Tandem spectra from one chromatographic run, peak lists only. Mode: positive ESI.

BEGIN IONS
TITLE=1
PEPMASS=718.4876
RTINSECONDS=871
718.478 100
716.146 35
690.965 19
622.413 20
563.380 20
545.358 19
525.354 24
499.330 21
497.325 23
496.326 30
495.319 27
467.305 38
447.294 19
438.791 30
438.287 67
429.281 20
409.767 27
409.263 46
389.250 37
380.743 19
380.245 21
371.239 22
352.231 22
351.229 36
342.724 34
273.184 32
244.163 22
117.092 28
END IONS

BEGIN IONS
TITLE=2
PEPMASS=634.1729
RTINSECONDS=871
634.172 100
631.981 20
619.659 15
619.401 15
606.899 13
573.940 15
518.328 13
482.306 14
480.299 14
434.228 14
403.273 15
401.237 17
395.941 14
381.739 15
380.251 15
336.182 14
335.255 13
290.743 15
158.964 13
108.085 16
END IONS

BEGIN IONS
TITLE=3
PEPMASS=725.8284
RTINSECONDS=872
725.829 100
723.000 1
707.733 1
707.465 1
707.226 1
707.148 2
706.810 2
706.477 3
706.149 3
692.705 1
685.434 1
679.457 2
603.420 1
554.362 2
545.360 2
506.345 2
505.329 1
496.325 3
467.810 1
467.304 2
447.291 2
389.243 1
380.251 2
313.197 1
215.145 1
175.134 1
157.106 2
115.077 2
END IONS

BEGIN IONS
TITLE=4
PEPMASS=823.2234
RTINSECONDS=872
823.224 100
821.286 3
806.263 3
804.400 3
804.203 4
803.872 6
803.514 5
784.542 3
780.233 3
776.760 3
774.825 3
774.497 4
774.230 3
759.976 3
737.474 3
706.476 3
701.191 3
692.449 3
682.301 3
593.345 3
584.884 3
547.360 4
497.311 3
468.286 3
424.278 3
411.249 3
197.119 3
166.125 3
END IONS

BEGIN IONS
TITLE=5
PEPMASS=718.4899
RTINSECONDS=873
716.136 29
715.215 27
714.962 30
703.945 30
612.917 26
526.358 25
525.852 42
525.355 27
505.338 35
497.347 29
496.327 69
495.316 28
467.806 29
467.307 44
458.303 27
447.294 28
439.291 25
438.788 55
438.289 100
409.264 51
389.250 64
381.237 30
380.239 95
313.198 38
197.113 25
186.124 39
175.133 36
117.086 39
END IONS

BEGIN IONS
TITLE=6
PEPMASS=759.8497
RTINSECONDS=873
759.850 100
758.040 8
757.512 7
756.180 5
743.742 12
743.479 10
742.520 5
740.989 8
740.836 16
740.602 6
740.490 10
740.244 9
740.170 27
739.994 8
726.469 7
721.465 5
718.975 5
717.968 8
706.809 8
706.479 22
706.143 22
681.693 5
496.325 5
451.803 5
390.227 5
389.250 5
366.225 6
117.092 8
END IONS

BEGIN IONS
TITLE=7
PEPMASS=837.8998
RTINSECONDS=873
837.903 100
836.093 6
835.552 11
835.046 7
833.870 6
819.570 6
808.525 7
805.924 7
784.876 6
774.540 11
774.501 6
774.206 7
760.689 6
750.993 7
740.883 7
740.832 6
740.501 9
729.246 6
726.161 9
725.813 13
725.750 6
725.508 20
706.475 6
550.619 6
544.342 7
519.344 12
438.780 6
438.284 6
END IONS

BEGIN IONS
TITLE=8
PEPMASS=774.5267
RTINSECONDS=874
774.526 100
772.989 1
771.601 2
770.652 2
767.525 1
755.222 2
755.183 2
739.881 2
728.481 2
726.484 2
726.162 2
725.828 1
725.495 2
723.494 1
685.449 1
660.927 1
627.418 2
599.388 1
525.347 2
511.360 2
496.332 2
482.825 1
482.304 2
438.286 2
419.281 2
395.252 2
226.953 1
175.134 2
END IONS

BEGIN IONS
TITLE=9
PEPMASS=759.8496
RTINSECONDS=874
759.850 100
754.828 5
743.989 4
741.491 3
741.176 9
740.836 8
740.509 8
740.168 12
739.973 3
739.827 3
729.718 5
728.671 3
718.968 5
718.734 5
718.479 4
718.230 9
707.151 4
707.141 7
706.806 6
706.483 8
706.152 9
692.690 3
554.362 4
505.333 3
431.264 5
427.271 3
344.228 3
108.085 3
END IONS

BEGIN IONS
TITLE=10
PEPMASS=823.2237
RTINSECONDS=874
823.228 100
821.479 3
820.852 3
820.532 4
818.299 4
818.031 4
806.268 4
804.196 4
803.860 7
802.763 3
802.002 4
788.035 3
781.261 4
780.822 3
779.488 3
774.525 5
774.202 5
769.515 5
744.004 4
726.160 4
725.840 3
718.203 3
710.921 3
707.153 4
554.881 5
409.257 5
366.236 4
223.143 3
END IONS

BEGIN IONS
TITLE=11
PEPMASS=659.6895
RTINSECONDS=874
659.688 100
658.136 9
657.560 5
656.927 5
656.696 5
656.430 12
656.181 9
645.672 5
645.040 5
644.220 6
621.413 6
554.877 5
525.840 5
510.334 5
483.999 5
445.934 6
432.768 5
409.269 5
383.186 4
373.243 5
357.713 5
305.163 4
223.819 4
203.087 6
END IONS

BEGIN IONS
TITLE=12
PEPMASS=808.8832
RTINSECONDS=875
808.884 100
807.321 7
803.917 6
791.763 7
791.531 14
789.875 8
789.202 11
788.851 14
787.755 8
765.751 11
765.513 6
765.427 6
760.557 7
759.856 8
755.491 9
740.163 8
733.016 7
725.835 8
725.480 12
718.483 6
707.958 11
645.424 7
642.531 7
641.505 11
511.828 6
505.346 8
438.281 9
374.725 7
END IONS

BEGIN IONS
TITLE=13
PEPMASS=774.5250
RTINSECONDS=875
774.529 100
773.006 2
771.878 2
769.174 2
762.561 2
755.253 3
755.002 3
754.859 2
754.500 2
735.222 2
732.971 3
732.482 3
729.988 2
726.158 2
711.497 2
667.195 2
627.909 2
599.412 2
569.866 3
569.367 3
535.030 2
505.320 3
447.292 2
396.229 2
351.722 2
228.139 2
END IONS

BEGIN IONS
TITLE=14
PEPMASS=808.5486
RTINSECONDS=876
808.550 100
806.791 5
805.659 5
792.259 5
789.550 6
788.957 7
788.882 5
788.843 7
766.507 6
766.259 7
765.999 5
765.758 6
755.492 8
740.485 5
732.736 6
725.489 9
707.238 6
692.983 6
641.523 6
482.324 7
475.291 5
432.276 5
429.279 5
317.226 5
273.723 5
256.154 5
219.136 5
194.118 9
END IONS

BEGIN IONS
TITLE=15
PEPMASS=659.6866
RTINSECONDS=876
659.687 100
658.142 8
657.448 10
656.925 6
656.681 11
656.441 9
656.202 7
655.959 5
649.222 7
646.649 6
645.429 6
645.176 5
641.950 6
634.439 5
624.896 6
591.489 11
587.392 6
570.422 5
527.145 5
526.351 6
448.320 5
439.297 5
365.102 8
338.191 7
228.822 5
226.947 6
186.125 6
175.130 6
END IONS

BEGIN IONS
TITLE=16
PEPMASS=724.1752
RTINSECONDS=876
721.971 100
721.825 52
721.728 73
721.482 62
721.162 35
720.810 46
710.730 37
707.737 50
707.459 44
707.212 77
706.960 71
583.395 65
563.371 34
525.855 42
496.832 45
496.327 35
467.307 76
447.292 54
409.777 33
409.263 68
380.241 41
371.235 47
END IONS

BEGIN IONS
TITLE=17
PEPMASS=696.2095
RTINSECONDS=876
696.211 100
693.638 8
693.446 8
693.205 18
692.969 34
692.718 16
692.711 14
692.467 26
692.067 8
686.796 8
682.441 8
681.959 10
681.697 9
681.441 17
681.287 8
641.503 9
583.406 13
496.818 15
482.827 7
475.309 9
438.273 10
429.784 8
427.266 9
425.266 9
418.273 8
361.218 7
342.310 7
144.075 7
END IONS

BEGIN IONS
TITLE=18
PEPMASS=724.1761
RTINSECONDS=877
722.235 59
721.962 94
721.734 75
721.474 100
721.160 42
707.714 33
707.469 47
707.214 33
706.966 55
682.453 32
681.962 51
621.413 48
612.406 36
583.877 32
554.377 42
525.852 45
525.351 33
505.326 39
496.334 57
467.302 43
438.784 57
438.288 88
409.272 67
381.248 45
380.245 40
371.233 36
331.203 32
END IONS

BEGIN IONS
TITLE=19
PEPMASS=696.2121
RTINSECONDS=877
696.215 100
694.446 10
693.443 14
693.207 34
692.968 26
692.705 15
692.475 15
692.439 24
684.881 12
681.702 25
681.445 10
681.219 10
673.068 10
659.957 10
618.649 10
584.391 11
583.370 10
553.359 10
534.809 10
532.336 10
496.312 9
427.259 12
417.260 10
410.773 11
409.772 12
409.270 12
327.034 10
159.141 11
END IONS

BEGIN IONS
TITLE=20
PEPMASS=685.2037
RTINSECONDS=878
685.203 100
683.222 10
682.697 19
682.452 16
682.208 37
681.958 29
681.852 18
681.705 17
681.644 10
671.464 17
670.949 15
670.703 21
670.445 40
662.458 10
645.190 11
644.935 10
615.494 11
549.331 11
490.973 13
478.973 10
403.264 11
402.226 9
331.686 11
288.156 10
246.138 9
243.153 10
226.951 16
215.136 10
END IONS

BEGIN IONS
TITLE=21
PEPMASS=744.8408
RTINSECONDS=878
744.842 100
742.483 10
742.411 6
742.160 9
741.830 9
741.508 11
741.237 8
741.172 27
740.845 31
739.659 7
730.240 7
729.477 11
729.214 10
728.979 12
726.493 8
726.159 38
725.822 37
725.497 49
721.177 9
707.220 11
670.708 6
628.333 7
613.412 7
447.290 7
371.232 9
370.882 7
215.150 10
175.955 6
END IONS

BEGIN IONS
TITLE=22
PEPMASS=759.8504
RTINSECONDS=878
759.851 100
758.255 3
757.520 2
757.479 2
755.546 1
754.376 1
745.028 1
743.739 3
740.840 3
740.162 2
737.493 2
721.499 2
718.474 2
718.224 2
717.965 2
706.483 3
702.266 1
679.457 1
612.939 2
577.866 1
547.363 2
489.834 2
489.321 2
447.284 2
438.779 1
208.138 2
118.100 1
END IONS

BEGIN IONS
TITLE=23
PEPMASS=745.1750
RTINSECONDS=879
745.176 100
743.583 4
743.495 12
743.258 3
743.214 3
741.815 4
741.518 4
741.223 3
741.169 7
740.536 3
739.616 3
729.477 6
729.009 7
726.820 7
726.514 4
726.160 13
725.829 25
725.487 20
707.452 4
707.219 5
636.411 3
524.677 3
409.265 4
380.240 4
375.226 3
186.115 4
END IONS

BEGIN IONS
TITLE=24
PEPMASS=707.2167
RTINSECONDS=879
707.217 100
705.270 6
705.106 6
703.960 5
703.517 6
699.353 7
696.490 5
696.445 6
693.182 5
692.721 10
692.454 6
685.194 6
670.695 8
459.949 6
447.290 10
438.270 5
417.264 5
386.297 6
382.232 9
255.153 8
165.096 5
END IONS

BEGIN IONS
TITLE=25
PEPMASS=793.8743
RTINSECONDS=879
793.870 100
792.102 4
791.787 5
791.510 6
791.273 9
791.021 5
790.207 5
789.879 4
781.345 5
775.195 4
774.848 15
774.515 10
774.188 9
773.775 3
769.861 4
754.984 3
741.178 6
740.821 5
740.505 10
740.172 7
725.822 4
725.491 4
692.433 3
612.428 3
511.337 4
503.327 4
226.950 4
157.124 5
END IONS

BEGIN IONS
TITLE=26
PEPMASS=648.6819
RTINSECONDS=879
648.680 100
646.831 5
646.537 5
645.705 5
645.429 10
645.170 6
623.369 6
577.354 7
575.686 6
569.391 6
533.346 5
525.329 6
504.815 6
496.332 8
475.816 5
461.303 6
447.305 6
421.258 5
416.931 6
411.931 6
411.265 8
361.215 6
345.199 6
175.072 5
151.086 5
140.070 6
END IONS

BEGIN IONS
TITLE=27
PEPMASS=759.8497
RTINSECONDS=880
759.850 100
758.251 2
758.019 2
744.496 1
744.240 1
743.971 2
743.479 1
740.752 2
740.510 2
740.207 2
718.999 1
718.956 1
718.222 2
717.967 2
665.437 1
575.361 1
525.361 1
496.333 1
489.356 1
460.301 2
437.801 1
402.251 2
END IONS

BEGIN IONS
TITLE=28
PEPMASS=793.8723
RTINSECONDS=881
793.872 100
792.038 6
791.755 6
791.517 7
791.269 6
790.547 5
790.211 4
789.878 5
788.253 3
782.658 3
775.187 6
774.860 4
774.513 14
774.207 11
751.504 3
740.515 4
740.155 6
726.163 4
725.832 4
685.203 3
631.080 3
621.418 3
496.829 4
482.304 4
439.285 4
438.286 4
226.953 4
219.136 3
END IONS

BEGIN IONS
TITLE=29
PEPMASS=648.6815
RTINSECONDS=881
648.682 100
646.834 6
646.400 7
645.925 7
645.673 13
645.183 15
633.913 8
591.566 9
588.757 6
548.850 6
540.675 6
495.326 6
487.658 6
449.268 7
401.767 6
365.224 7
342.800 6
281.175 6
244.165 6
216.920 9
END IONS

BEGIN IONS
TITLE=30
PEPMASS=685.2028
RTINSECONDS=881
685.207 100
682.207 21
681.953 14
681.692 9
681.526 6
679.352 6
678.417 6
673.269 5
672.624 6
670.940 10
670.697 10
670.459 12
667.056 7
645.748 6
639.386 10
617.488 6
598.884 6
528.330 6
526.013 5
525.853 6
518.844 7
453.289 8
422.263 6
336.999 6
END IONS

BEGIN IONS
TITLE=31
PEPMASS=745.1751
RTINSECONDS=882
745.174 100
743.662 2
743.498 10
742.992 2
742.410 2
737.490 2
732.722 2
728.970 2
726.500 2
726.165 5
725.824 10
725.490 7
706.947 2
699.016 2
563.376 2
496.323 2
489.321 2
467.307 2
439.289 2
438.287 4
409.273 3
107.967 2
END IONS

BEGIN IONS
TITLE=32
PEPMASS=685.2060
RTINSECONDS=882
685.203 100
682.873 6
682.715 10
682.446 24
682.251 5
682.200 18
681.948 13
681.741 6
681.696 10
681.510 6
671.561 6
670.950 6
670.701 9
670.464 10
634.910 5
587.348 6
576.374 5
546.689 5
527.882 6
517.834 5
474.302 5
468.309 5
438.782 7
402.258 6
373.747 6
330.220 5
END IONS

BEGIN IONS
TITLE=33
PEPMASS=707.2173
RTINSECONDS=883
707.220 100
705.489 10
705.057 10
703.965 10
703.792 10
699.721 9
695.972 9
692.699 11
690.779 16
684.928 9
674.696 10
673.956 9
672.433 9
659.434 9
656.086 9
582.165 10
525.352 12
424.282 11
410.281 9
409.252 9
375.719 9
371.234 9
345.218 9
343.220 10
302.208 9
166.130 9
139.031 9
END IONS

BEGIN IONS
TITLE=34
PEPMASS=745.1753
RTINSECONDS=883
745.176 100
743.487 3
741.183 2
732.485 1
726.491 2
726.165 6
725.833 4
725.712 2
725.498 5
721.499 2
612.402 2
583.884 1
563.388 1
554.876 2
525.860 1
496.323 2
467.811 1
447.295 1
409.266 3
END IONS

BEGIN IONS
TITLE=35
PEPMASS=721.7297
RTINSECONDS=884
721.721 100
719.452 17
718.468 29
718.213 23
707.720 14
707.458 13
707.231 15
707.208 14
685.456 20
679.457 18
661.455 15
612.422 13
583.896 15
583.396 17
563.390 18
563.361 23
525.344 14
496.822 16
496.328 19
467.812 17
467.317 22
447.292 14
438.287 22
409.267 32
389.250 17
381.241 16
351.228 27
157.117 14
END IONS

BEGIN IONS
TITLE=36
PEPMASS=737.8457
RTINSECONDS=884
736.228 65
736.164 61
735.496 69
735.164 45
734.817 69
722.485 56
721.971 39
721.728 75
721.479 37
696.461 57
695.941 38
670.960 37
632.451 43
612.904 43
583.388 70
554.877 39
525.342 61
496.328 79
495.327 48
467.813 41
467.308 77
447.293 61
438.790 41
438.284 100
380.245 78
372.240 44
351.220 44
175.132 69
END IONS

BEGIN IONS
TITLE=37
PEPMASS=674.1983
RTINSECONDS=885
674.197 100
672.459 10
672.276 8
671.685 9
671.476 8
671.198 24
670.946 19
670.692 9
670.206 8
660.683 8
659.935 8
659.439 8
654.431 8
644.672 13
637.426 9
590.406 8
495.300 8
485.293 8
467.802 8
467.314 8
301.876 11
222.184 8
END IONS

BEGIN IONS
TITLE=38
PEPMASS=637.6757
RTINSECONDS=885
637.675 100
634.662 6
634.142 7
633.944 8
633.458 8
627.312 7
624.274 9
578.809 8
527.846 6
518.337 6
496.843 8
453.288 7
440.299 6
405.270 6
402.265 7
380.748 7
380.247 8
365.076 6
364.901 6
351.227 6
330.200 10
321.698 7
318.880 6
301.216 6
245.025 6
190.910 7
END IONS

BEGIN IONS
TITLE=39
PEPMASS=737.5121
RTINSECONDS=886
735.972 40
735.482 28
734.819 46
721.995 36
719.806 31
718.228 30
717.978 31
696.215 29
583.880 30
554.370 28
553.353 30
525.356 45
505.338 54
496.820 32
496.330 100
468.310 38
467.794 28
467.308 44
438.287 78
409.263 43
408.255 28
390.253 33
389.250 34
380.247 46
350.717 33
233.171 30
157.122 41
117.090 40
END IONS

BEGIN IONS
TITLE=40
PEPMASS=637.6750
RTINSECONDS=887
637.677 100
635.429 10
623.430 7
622.908 7
604.606 7
584.364 6
568.997 6
532.355 7
497.349 7
482.316 7
447.285 10
445.224 7
439.281 7
437.797 7
433.272 7
424.795 7
423.262 9
415.928 7
410.265 7
362.949 6
357.894 7
351.201 6
322.723 7
312.976 6
225.035 6
185.043 8
117.088 7
115.077 7
END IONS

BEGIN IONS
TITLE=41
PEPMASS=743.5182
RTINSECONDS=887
740.838 63
740.502 94
740.173 71
738.514 47
737.503 49
726.148 50
725.818 71
725.481 58
699.975 53
699.722 66
621.412 47
525.352 100
505.335 97
496.831 48
496.319 48
467.315 100
447.299 97
438.803 48
438.795 60
438.288 67
389.242 51
380.242 84
371.234 59
351.223 75
206.139 56
157.101 55
END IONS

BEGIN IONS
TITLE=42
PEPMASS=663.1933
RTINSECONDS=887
663.190 100
661.451 36
661.225 10
660.959 10
660.682 20
660.496 10
660.448 19
660.185 29
659.936 55
659.690 39
652.330 9
649.432 10
648.678 11
648.422 16
555.881 15
547.357 16
497.278 13
496.271 11
495.268 18
456.311 10
439.199 20
380.259 10
375.257 10
321.205 10
278.920 10
221.994 12
179.114 10
END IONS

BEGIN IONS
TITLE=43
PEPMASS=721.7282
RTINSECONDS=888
721.724 100
719.197 12
718.978 16
718.716 12
718.500 17
718.461 16
718.216 16
717.978 14
707.749 14
707.465 16
707.307 14
707.216 22
685.439 25
606.933 10
563.359 11
554.366 17
496.318 12
467.807 12
467.312 13
447.300 15
438.790 13
438.282 11
402.276 16
380.244 13
342.217 14
331.210 15
175.134 16
150.978 12
END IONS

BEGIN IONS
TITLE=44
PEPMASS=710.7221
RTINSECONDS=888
710.723 100
707.976 8
707.718 11
707.459 20
707.220 41
706.984 8
706.968 8
706.948 9
696.453 12
695.981 8
673.920 9
668.316 7
664.468 9
643.516 8
637.933 7
620.069 7
612.397 11
607.386 23
592.390 8
563.366 9
552.339 18
551.328 20
524.326 7
504.336 7
495.258 17
367.727 15
179.105 7
117.089 11
END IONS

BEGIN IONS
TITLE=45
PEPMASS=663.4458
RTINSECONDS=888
663.445 100
661.443 12
660.695 12
660.431 24
659.935 27
659.705 10
651.542 10
649.425 11
648.930 19
648.675 20
644.712 12
618.653 11
607.396 11
552.359 14
551.329 28
540.837 11
496.263 17
495.270 26
467.819 17
439.206 18
351.671 10
345.222 11
247.833 10
226.952 14
151.083 11
END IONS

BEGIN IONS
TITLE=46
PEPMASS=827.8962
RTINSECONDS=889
827.898 100
825.717 5
824.974 5
823.892 8
822.837 5
809.544 7
808.891 12
808.552 6
808.208 9
784.281 4
779.888 5
779.204 6
778.844 5
776.962 5
761.803 5
747.278 5
745.181 4
744.825 13
718.482 5
718.242 6
710.550 5
688.950 5
685.407 6
553.373 5
467.806 7
447.313 7
195.143 5
166.127 5
END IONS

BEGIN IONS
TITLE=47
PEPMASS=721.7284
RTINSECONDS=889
721.727 100
720.154 14
719.928 14
719.850 9
718.769 10
718.685 9
718.473 15
718.234 16
716.057 9
707.213 19
706.972 20
705.265 9
696.463 10
690.460 9
685.434 24
563.369 9
554.849 16
547.411 9
538.027 9
527.813 9
518.843 9
496.821 11
483.308 9
477.315 10
447.286 11
410.263 12
400.261 14
351.218 11
END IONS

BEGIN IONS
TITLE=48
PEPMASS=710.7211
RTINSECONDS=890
710.723 100
708.481 8
708.219 7
708.133 6
707.966 15
707.710 15
707.474 22
707.222 15
706.966 6
696.216 11
692.690 5
676.833 5
676.786 6
674.444 10
670.191 5
663.454 29
659.435 10
644.531 5
612.555 7
608.388 10
607.386 12
584.374 6
551.326 18
495.262 15
465.308 6
380.248 7
369.229 6
END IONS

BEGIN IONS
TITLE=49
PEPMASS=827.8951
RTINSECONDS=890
827.898 100
825.534 6
824.565 5
808.870 13
808.561 7
808.520 6
808.217 6
780.272 6
779.852 6
774.836 7
774.490 7
772.796 6
760.832 5
745.499 9
745.178 10
736.502 6
725.852 5
699.706 6
695.952 7
554.366 8
476.294 7
475.812 6
446.291 6
444.284 6
438.322 6
406.240 6
381.233 5
117.090 6
END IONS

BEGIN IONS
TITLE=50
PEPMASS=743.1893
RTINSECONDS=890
740.813 95
740.546 72
740.242 61
738.506 60
737.502 94
725.484 72
699.695 66
699.462 56
679.456 78
621.412 56
612.419 74
583.389 57
554.378 65
525.852 82
525.345 77
505.330 68
496.327 77
467.809 100
467.309 95
447.302 97
409.764 85
409.272 70
408.243 77
389.248 66
379.238 100
342.222 81
END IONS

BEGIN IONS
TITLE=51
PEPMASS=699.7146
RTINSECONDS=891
699.719 100
697.466 8
697.198 9
696.965 14
696.717 52
696.460 33
696.393 15
696.216 51
696.002 13
695.964 11
690.712 9
685.989 17
685.706 8
685.466 9
685.203 17
674.701 10
663.202 10
659.435 9
556.327 8
555.351 8
509.337 8
508.668 9
482.805 9
435.929 8
432.285 14
407.251 8
381.723 9
108.087 8
END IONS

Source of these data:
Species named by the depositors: Mus musculus
Acquired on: maXis
Preparation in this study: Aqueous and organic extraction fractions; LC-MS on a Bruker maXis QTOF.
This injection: extract: aqueous; material: chow diet
Dataset: Mouse dataset
Keywords: Mouse
